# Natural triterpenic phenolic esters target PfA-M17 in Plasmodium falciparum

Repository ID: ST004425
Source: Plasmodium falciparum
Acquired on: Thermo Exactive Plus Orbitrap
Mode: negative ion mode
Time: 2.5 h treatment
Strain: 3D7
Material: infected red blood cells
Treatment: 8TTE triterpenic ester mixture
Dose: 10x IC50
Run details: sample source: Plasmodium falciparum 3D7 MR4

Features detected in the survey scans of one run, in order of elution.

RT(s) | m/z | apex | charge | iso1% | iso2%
634 | 647.063 | 8.5e5 | 1 | 19 | 5
634 | 669.045 | 4.1e5 | 1 | 19 | -
637 | 312.157 | 5.3e5 | - | - | -
637 | 373.306 | 6.8e5 | - | - | -
638 | 297.187 | 8.2e5 | 1 | 8 | -
638 | 277.201 | 6.7e5 | 1 | 7 | -
638 | 451.351 | 5.2e5 | - | - | -
638 | 378.186 | 4.5e5 | 1 | 19 | -
641 | 185.042 | 2.0e6 | - | - | -
641 | 274.202 | 1.1e6 | - | - | -
641 | 310.168 | 1.0e6 | - | - | -
641 | 275.201 | 1.2e6 | - | - | -
643 | 263.070 | 6.7e5 | 1 | 9 | -
644 | 242.175 | 9.1e5 | - | - | -
644 | 429.368 | 7.9e5 | - | - | -
645 | 217.002 | 2.0e6 | - | - | -
645 | 390.285 | 8.5e5 | - | - | -
647 | 214.176 | 4.7e5 | - | - | -
649 | 260.113 | 4.7e5 | - | - | -
650 | 123.021 | 4.9e5 | - | - | -
651 | 217.002 | 2.1e6 | - | - | -
651 | 218.139 | 1.9e6 | - | - | -
651 | 485.134 | 7.9e5 | 1 | 21 | -
656 | 262.165 | 5.8e5 | - | - | -
657 | 717.067 | 5.5e5 | 1 | 21 | -
657 | 369.021 | 1.4e6 | 1 | 11 | -
657 | 445.015 | 6.1e5 | 1 | 10 | -
658 | 695.085 | 1.6e6 | 1 | 22 | 6
658 | 710.096 | 5.2e5 | 1 | 22 | -
658 | 184.061 | 1.1e6 | 1 | 9 | -
661 | 259.129 | 4.3e5 | 1 | 14 | -
661 | 217.002 | 1.8e6 | - | - | -
662 | 215.184 | 1.7e6 | - | - | -
665 | 200.165 | 2.8e6 | - | - | -
665 | 218.139 | 2.6e6 | - | - | -
665 | 223.019 | 2.2e6 | - | - | -
665 | 219.086 | 1.1e6 | - | - | -
665 | 337.043 | 1.1e6 | 1 | 10 | -
665 | 350.102 | 5.9e5 | 1 | 11 | -
665 | 127.001 | 5.1e5 | - | - | -
665 | 129.055 | 1.2e6 | 1 | 6 | -
665 | 216.160 | 1.0e6 | 1 | 13 | -
665 | 173.129 | 7.9e5 | - | - | -
668 | 228.196 | 6.4e5 | - | - | -
669 | 296.183 | 3.5e6 | 1 | 16 | -
669 | 219.086 | 1.3e6 | - | - | -
669 | 262.129 | 6.4e5 | 1 | 12 | -
671 | 310.168 | 5.0e5 | - | - | -
672 | 254.176 | 4.6e5 | - | - | -
672 | 128.951 | 6.2e5 | - | - | -
673 | 229.011 | 4.2e5 | - | - | -
673 | 295.093 | 6.0e5 | 1 | 16 | -
673 | 171.066 | 4.7e5 | - | - | -
674 | 174.898 | 3.9e6 | - | - | -
674 | 218.139 | 3.4e6 | - | - | -
674 | 516.217 | 5.0e5 | 2 | 46 | -
674 | 213.038 | 4.4e5 | - | - | -
675 | 276.198 | 3.5e6 | - | - | -
675 | 259.021 | 2.7e6 | - | - | -
675 | 114.092 | 4.7e5 | - | - | -
675 | 429.368 | 5.0e5 | - | - | -
675 | 216.907 | 4.5e5 | 1 | 24 | 85
676 | 172.900 | 4.4e6 | 1 | 1 | 98
676 | 339.039 | 4.3e6 | 1 | 9 | 5
676 | 261.037 | 3.3e6 | - | - | -
676 | 199.001 | 1.3e6 | 1 | 5 | -
676 | 635.121 | 1.1e6 | 1 | 18 | -
676 | 415.034 | 5.4e5 | - | - | -
676 | 657.103 | 4.5e5 | 1 | 19 | -
676 | 180.028 | 4.3e5 | - | - | -
676 | 294.254 | 1.6e6 | 1 | 20 | -
676 | 237.091 | 1.1e6 | 1 | 9 | -
677 | 116.928 | 2.9e6 | - | - | -
677 | 130.944 | 1.7e6 | - | - | -
677 | 254.175 | 4.8e5 | - | - | -
677 | 160.935 | 4.8e5 | - | - | -
678 | 117.055 | 1.1e6 | 1 | 6 | -
678 | 341.316 | 6.2e5 | 1 | 24 | -
678 | 136.076 | 6.8e5 | - | - | -
678 | 343.040 | 6.6e5 | - | - | -
678 | 282.207 | 5.2e5 | 1 | 19 | -
679 | 289.212 | 1.8e6 | 1 | 14 | -
679 | 330.227 | 6.9e5 | 1 | 17 | -
679 | 248.032 | 4.4e6 | 1 | 8 | -
679 | 285.217 | 2.6e6 | 1 | 15 | -
679 | 359.291 | 1.3e6 | 1 | 19 | -
679 | 212.129 | 1.3e6 | 1 | 11 | -
679 | 228.160 | 7.4e5 | - | - | -
679 | 285.254 | 7.1e5 | 1 | 15 | -
679 | 299.269 | 5.9e5 | 1 | 18 | -
679 | 276.217 | 5.8e5 | - | - | -
679 | 230.022 | 5.7e5 | - | - | -
679 | 302.196 | 5.0e5 | 1 | 15 | 20
679 | 265.168 | 4.5e5 | 1 | 15 | 37
680 | 321.194 | 3.5e6 | 1 | 18 | 34
680 | 240.160 | 1.5e6 | 1 | 15 | -
680 | 483.183 | 1.4e6 | 1 | 20 | -
680 | 344.243 | 1.1e6 | 1 | 15 | 98
680 | 290.196 | 1.0e6 | 1 | 18 | -
680 | 330.100 | 8.9e5 | 1 | 9 | -
680 | 210.149 | 7.7e5 | 1 | 15 | -
680 | 359.254 | 7.0e5 | 1 | 18 | -
680 | 331.223 | 6.8e5 | 1 | 17 | -
680 | 303.192 | 6.4e5 | 1 | 16 | -
680 | 206.118 | 6.0e5 | 1 | 16 | -
680 | 360.238 | 5.4e5 | 1 | 24 | -
680 | 327.228 | 5.3e5 | 1 | 20 | -
680 | 313.212 | 4.2e5 | 1 | 18 | -
680 | 335.246 | 5.5e5 | 1 | 19 | 34
681 | 500.406 | 6.2e5 | 1 | 31 | -
683 | 156.990 | 7.1e5 | - | - | -
684 | 201.025 | 3.0e6 | 1 | 7 | 16
684 | 195.033 | 1.9e6 | 1 | 6 | 5
684 | 299.005 | 1.3e6 | - | - | -
684 | 283.028 | 7.3e5 | 1 | 11 | 15
684 | 275.201 | 1.1e6 | 1 | 14 | 55
685 | 276.198 | 4.2e6 | 1 | 14 | 4
685 | 172.097 | 1.8e6 | - | - | -
685 | 390.285 | 9.2e5 | 1 | 21 | -
685 | 372.169 | 7.4e5 | 1 | 16 | -
685 | 387.285 | 6.2e5 | - | - | -
686 | 173.081 | 4.7e6 | - | - | -
686 | 344.280 | 1.6e6 | - | - | -
686 | 388.269 | 1.6e6 | 1 | 24 | -
686 | 373.306 | 9.2e5 | 1 | 23 | -
686 | 242.175 | 8.0e5 | - | - | -
686 | 499.447 | 5.0e5 | 1 | 35 | -
686 | 209.058 | 1.9e6 | - | - | -
686 | 320.235 | 4.9e5 | - | - | -
689 | 428.058 | 4.4e5 | 1 | 13 | -
692 | 214.987 | 6.9e5 | 1 | 5 | -
693 | 257.027 | 4.0e6 | 1 | 9 | 2
693 | 243.011 | 6.8e5 | 1 | 10 | -
693 | 243.048 | 5.2e5 | 1 | 14 | -
693 | 118.022 | 4.1e6 | 1 | 2 | -
693 | 221.004 | 6.8e5 | 1 | 7 | -
693 | 227.053 | 6.7e5 | 1 | 10 | -
693 | 185.006 | 6.2e5 | 1 | 7 | -
693 | 394.656 | 6.0e5 | 1 | 11 | -
695 | 117.021 | 4.2e5 | - | - | -
697 | 116.928 | 5.0e5 | - | - | -
698 | 218.103 | 1.2e6 | - | - | -
700 | 388.269 | 1.7e6 | 1 | 23 | -
700 | 117.055 | 5.7e5 | - | - | -
702 | 218.103 | 3.3e6 | 1 | 11 | -
702 | 219.086 | 2.1e6 | - | - | -
702 | 122.024 | 1.8e6 | 1 | 6 | -
706 | 229.056 | 7.7e5 | - | - | -
707 | 359.156 | 1.8e6 | 1 | 16 | -
707 | 155.032 | 5.3e5 | - | - | -
709 | 372.140 | 5.8e5 | 1 | 21 | -
711 | 245.033 | 2.4e6 | 1 | 9 | -
713 | 209.058 | 3.7e6 | 1 | 9 | 33
713 | 277.128 | 8.7e5 | 1 | 16 | -
713 | 213.074 | 6.1e5 | - | - | -
713 | 324.215 | 5.0e5 | 1 | 21 | -
713 | 262.129 | 1.3e6 | - | - | -
713 | 273.065 | 1.3e6 | - | - | -
715 | 290.160 | 8.7e5 | - | - | -
715 | 257.087 | 4.6e5 | - | - | -
717 | 251.050 | 1.9e6 | 1 | 9 | -
719 | 247.118 | 6.1e5 | - | - | -
720 | 208.074 | 6.5e5 | - | - | -
723 | 488.235 | 2.6e6 | 1 | 20 | 3
723 | 174.085 | 1.1e6 | - | - | -
723 | 359.156 | 9.3e5 | 1 | 16 | -
724 | 260.149 | 2.7e6 | 1 | 14 | -
726 | 216.160 | 2.0e6 | - | - | -
726 | 373.306 | 9.7e5 | - | - | -
726 | 390.285 | 7.1e5 | - | - | -
726 | 185.021 | 6.1e5 | - | - | -
726 | 387.285 | 5.8e5 | 1 | 25 | -
726 | 389.301 | 4.4e5 | 1 | 23 | -
727 | 232.118 | 3.5e6 | - | - | -
727 | 178.079 | 4.8e5 | - | - | -
729 | 121.029 | 4.6e6 | 1 | 8 | -
729 | 235.118 | 1.6e6 | - | - | -
730 | 279.082 | 1.4e6 | 1 | 11 | -
730 | 181.071 | 4.9e5 | - | - | -
731 | 141.055 | 8.9e5 | - | - | -
731 | 356.102 | 7.8e5 | 1 | 14 | -
733 | 263.149 | 2.2e6 | - | - | -
733 | 198.082 | 7.3e5 | - | - | -
733 | 138.019 | 5.6e5 | - | - | -
735 | 174.113 | 8.5e5 | - | - | -
735 | 265.168 | 4.1e5 | - | - | -
736 | 217.107 | 1.9e6 | - | - | -
736 | 131.071 | 6.0e5 | - | - | -
736 | 194.095 | 6.0e5 | - | - | -
737 | 283.054 | 4.8e5 | - | - | -
738 | 243.061 | 8.8e5 | 1 | 11 | -
738 | 332.145 | 8.8e5 | 1 | 17 | -
739 | 261.072 | 4.3e6 | 1 | 10 | 1
740 | 158.118 | 3.4e6 | 1 | 10 | -
740 | 490.178 | 1.6e6 | 1 | 21 | 3
740 | 152.071 | 1.5e6 | 1 | 9 | -
740 | 234.134 | 1.5e6 | 1 | 12 | -
740 | 262.165 | 1.5e6 | - | - | -
740 | 129.055 | 1.4e6 | 1 | 7 | -
740 | 228.087 | 4.4e5 | - | - | -
